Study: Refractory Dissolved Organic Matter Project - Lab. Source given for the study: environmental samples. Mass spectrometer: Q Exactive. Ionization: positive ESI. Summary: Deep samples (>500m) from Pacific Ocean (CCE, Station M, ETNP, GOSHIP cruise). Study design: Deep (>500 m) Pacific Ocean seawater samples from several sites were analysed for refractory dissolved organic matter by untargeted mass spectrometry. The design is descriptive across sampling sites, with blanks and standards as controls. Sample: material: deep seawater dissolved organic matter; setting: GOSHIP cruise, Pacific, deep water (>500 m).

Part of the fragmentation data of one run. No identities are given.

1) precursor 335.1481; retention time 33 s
90.976 100
198.956 35
220.933 10
256.956 4
284.936 11
335.148 34

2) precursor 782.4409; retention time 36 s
80.947 17
133.864 7
196.017 8
196.864 21
198.861 31
200.858 7
222.805 7
254.823 56
256.820 100
258.816 45
312.781 16
314.778 30
316.775 24
370.742 10
372.736 36
374.734 30
381.812 9
399.015 7
430.698 11
432.697 14
498.567 8
520.743 7

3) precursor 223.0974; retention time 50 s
55.038 11
68.071 12
114.068 13
135.080 27
149.096 15
163.075 30
164.919 13
165.091 13
177.126 28
187.177 13
197.227 12
205.122 21
223.095 100

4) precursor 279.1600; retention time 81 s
68.997 14
83.906 11
113.993 12
114.882 10
149.023 100
156.850 12
191.106 15
219.137 11
223.133 17
233.117 31
260.715 11
261.111 12
279.160 54

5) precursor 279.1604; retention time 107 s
63.077 13
77.913 12
81.078 13
131.846 14
149.023 100
152.024 20
191.105 14
205.085 22
216.199 13
219.102 23
223.131 15
233.117 14
261.148 20
267.790 13
279.159 44

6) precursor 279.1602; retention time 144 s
100.964 16
149.023 100
185.026 15
187.885 15
204.042 17
219.137 25
222.740 16
233.154 27
234.779 17
243.176 18
279.159 35

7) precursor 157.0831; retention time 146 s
58.052 1
65.090 1
68.071 1
104.028 1
107.122 1
115.964 2
126.875 1
126.955 4
133.950 3
133.975 2
142.078 2
144.965 3
147.097 1
151.961 2
152.022 1
157.083 100

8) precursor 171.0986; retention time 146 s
72.044 2
75.014 1
81.938 1
89.070 5
119.881 1
143.084 4
147.943 2
149.995 2
156.092 3
171.098 100

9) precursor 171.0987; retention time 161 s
52.963 1
89.071 4
107.975 1
130.090 1
132.093 1
143.085 3
147.945 3
147.968 2
153.091 2
155.044 1
168.871 1
171.099 100

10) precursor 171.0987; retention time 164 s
66.031 1
66.925 1
80.966 1
89.070 4
92.970 1
111.043 1
111.080 1
117.896 1
143.085 3
147.943 3
168.988 1
171.098 100

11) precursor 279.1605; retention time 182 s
54.080 22
57.907 14
58.890 13
82.948 14
124.952 13
131.870 14
149.023 100
185.023 25
233.116 14
279.158 38

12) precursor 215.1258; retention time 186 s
83.012 1
95.963 1
126.989 1
132.844 1
141.001 1
142.873 1
187.075 1
187.111 2
187.147 1
197.829 1
215.124 100

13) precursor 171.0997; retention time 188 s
75.994 1
83.114 1
89.070 2
111.043 1
127.125 1
143.086 1
147.944 2
171.099 100

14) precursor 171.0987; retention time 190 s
72.044 1
89.070 4
110.080 1
128.146 1
143.085 2
149.990 1
171.099 100

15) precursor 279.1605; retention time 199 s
52.930 14
62.004 14
62.065 11
67.078 12
109.025 13
116.022 13
134.907 14
142.932 12
149.023 100
165.139 12
279.160 42

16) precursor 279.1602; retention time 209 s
54.998 14
71.082 19
90.922 15
145.124 17
149.023 100
149.095 19
182.846 17
212.271 27
279.158 38

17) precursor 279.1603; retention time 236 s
62.093 17
65.096 18
75.990 20
100.006 15
149.023 100
178.123 17
199.920 18
206.199 19
219.058 32

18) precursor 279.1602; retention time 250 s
87.067 19
97.863 19
149.023 96
233.117 37
233.155 32
247.170 21
276.751 20
277.084 21
279.160 100

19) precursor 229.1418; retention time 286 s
53.894 1
151.038 4
187.110 1
196.030 1
200.788 1
201.090 1
210.217 1
212.163 8
229.140 100

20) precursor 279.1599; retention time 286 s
63.904 16
77.978 15
95.078 31
119.019 19
149.023 100
182.840 18
205.085 29
209.766 19
219.102 26
231.234 18
246.834 18

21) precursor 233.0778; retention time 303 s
65.093 1
68.981 1
69.070 1
149.992 1
153.846 1
175.834 1
187.053 1
214.899 1
215.143 1
223.085 2
233.077 100

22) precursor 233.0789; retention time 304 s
85.006 1
101.993 2
129.014 1
132.996 1
143.907 2
166.994 1
167.134 1
173.094 3
173.130 2
175.904 1
178.192 1
183.924 1
187.109 2
188.136 1
197.840 2
233.077 100

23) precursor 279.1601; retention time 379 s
82.093 21
124.088 20
134.024 20
149.023 100
153.904 18
191.106 18
198.920 18
220.178 19
235.147 22
261.112 29

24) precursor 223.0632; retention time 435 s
52.931 28
75.000 31
117.054 39
195.115 42
205.122 34
223.064 100

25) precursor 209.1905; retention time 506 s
95.085 9
96.936 6
117.856 6
153.126 8
155.129 7
167.081 6
181.097 19
183.138 6
191.107 12
191.179 8
197.219 6
202.131 6
209.189 100

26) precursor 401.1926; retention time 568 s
81.988 33
85.051 33
90.906 28
94.070 29
108.082 27
114.938 29
128.875 36
146.008 33
197.230 33
199.073 68
201.077 67
214.112 28
265.751 32
277.031 30
286.927 30
325.774 32
343.133 81
347.739 32
401.194 100

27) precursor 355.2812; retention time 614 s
355.158 1
355.245 17
355.280 100
355.360 1

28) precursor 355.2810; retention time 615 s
355.160 1
355.182 1
355.203 1
355.215 2
355.246 29
355.284 100

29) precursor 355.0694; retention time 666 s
73.046 9
91.057 100
114.073 28
268.978 34
285.009 84
286.988 21
303.019 45
355.069 78

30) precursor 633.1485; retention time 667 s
248.161 10
250.177 11
266.172 23
390.298 2
406.291 18
475.353 2
586.542 1
633.147 100

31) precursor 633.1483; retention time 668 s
248.161 47
250.177 59
266.172 100
390.296 10
406.291 82
475.348 9
633.149 18

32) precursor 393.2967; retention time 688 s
51.999 25
53.954 29
61.927 29
146.981 47
200.975 28
239.034 28
281.171 60
321.144 100

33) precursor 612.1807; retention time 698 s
91.057 42
114.073 11
149.044 10
167.055 29
221.083 12
239.094 55
240.095 18
241.091 25
285.009 22
286.009 9
287.009 15
299.061 39
300.061 18
301.058 32
303.019 13
305.019 10
355.069 62
356.070 41
357.067 100
373.079 12
375.077 18
420.992 20

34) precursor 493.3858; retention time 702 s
210.184 4
381.260 4
385.239 1
433.364 32
493.386 100

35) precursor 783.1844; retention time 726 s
86.909 4
87.021 5
105.851 1
236.816 1
367.244 1
405.824 1
422.733 1
453.333 1
463.090 1
466.654 1
545.785 1
546.259 1
619.042 1
781.205 1
783.183 100

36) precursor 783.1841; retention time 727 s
50.066 2
53.977 1
54.985 1
60.958 1
68.089 1
73.985 1
86.908 1
87.019 4
150.037 1
152.144 1
164.017 2
169.040 2
245.151 2
248.718 2
469.407 2
488.332 2
493.540 2
504.840 2
736.478 2
783.183 100

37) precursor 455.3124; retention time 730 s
60.071 1
64.988 1
90.028 1
125.881 1
141.045 1
141.127 5
166.947 1
171.004 1
189.016 2
190.085 1
230.040 1
252.979 1
295.893 1
315.156 17
315.970 1
329.136 3
329.173 9
337.134 1
371.183 1
387.177 1
452.155 1
455.317 100

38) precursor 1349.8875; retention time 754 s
685.435 47
686.436 100
687.440 53

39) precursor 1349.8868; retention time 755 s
685.432 56
686.435 100
687.440 50

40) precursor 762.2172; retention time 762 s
91.057 35
149.044 21
167.055 65
168.056 15
169.051 23
225.042 24
227.039 15
239.094 36
240.094 20
241.091 29
299.061 84
300.062 53
301.058 100
302.059 34
303.055 17
357.067 19
359.026 30
360.028 32
361.025 71
362.025 29
363.023 22
417.034 22

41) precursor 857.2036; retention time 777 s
77.898 1
95.132 4
113.931 1
125.877 1
138.053 1
141.083 1
148.999 1
173.048 1
185.168 1
206.131 1
510.873 1
513.148 1
535.841 1
556.956 1
561.488 1
581.760 1
591.003 1
601.519 1
726.470 1
841.185 1
855.203 5
857.203 100

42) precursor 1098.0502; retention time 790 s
91.019 6
92.899 6
105.882 7
106.855 6
137.961 7
203.020 6
214.035 6
231.750 6
234.846 7
248.818 7
465.699 8
492.951 10
559.517 44
560.518 100
561.523 53
708.239 7
800.248 7
923.901 7

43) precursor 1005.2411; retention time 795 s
61.072 2
89.059 3
99.043 3
125.876 3
147.976 3
178.818 3
343.953 3
439.911 3
702.443 3
1001.179 3
1005.240 100

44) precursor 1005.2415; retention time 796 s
50.940 2
83.050 2
111.913 2
128.915 2
174.062 2
204.129 2
258.110 2
285.149 2
479.923 2
562.053 2
806.924 2
855.417 2
997.069 2
1005.240 100

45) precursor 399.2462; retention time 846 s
51.061 4
57.070 12
83.085 19
98.984 11
101.096 27
102.005 4
113.958 4
125.000 8
125.170 4
143.010 22
186.880 4
199.072 100
260.734 5
276.949 7
299.160 18
330.883 4
378.793 5

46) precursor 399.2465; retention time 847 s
57.070 9
83.085 16
98.984 6
101.096 30
124.999 6
142.121 7
143.010 24
163.019 4
199.072 100
226.894 6
243.098 4
279.069 4
299.160 18

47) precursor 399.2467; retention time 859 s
55.054 4
57.070 14
83.085 19
83.096 5
98.984 8
101.096 32
106.988 4
117.058 4
125.000 9
142.122 11
143.010 25
150.072 4
199.072 100
243.766 4
283.084 4
299.161 22

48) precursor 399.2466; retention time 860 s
57.070 13
83.085 18
98.984 8
101.096 27
124.999 9
142.122 7
143.010 20
184.988 4
199.072 100
227.042 5
299.162 20
301.896 7

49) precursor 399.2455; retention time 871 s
55.055 7
57.070 14
83.085 19
98.984 6
101.096 28
125.000 7
143.010 26
199.072 100
243.099 5
299.160 16

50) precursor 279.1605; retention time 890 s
61.053 14
66.030 12
74.909 15
77.905 13
88.074 13
108.978 14
124.015 15
149.023 100
152.852 14
154.095 15
161.131 16
187.912 14
219.056 22
219.098 15
242.754 15
243.900 15
255.878 17
279.160 36

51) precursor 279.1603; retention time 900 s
87.006 12
87.087 12
125.169 11
147.071 11
149.023 100
191.108 23
205.086 12
219.101 13
233.117 12
261.113 21
261.147 24
279.160 45

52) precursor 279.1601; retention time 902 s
104.104 10
123.117 11
149.023 100
149.810 11
170.023 10
186.137 10
191.107 16
201.093 17
213.141 11
220.804 11
233.116 13
236.850 12
261.148 23
279.161 43
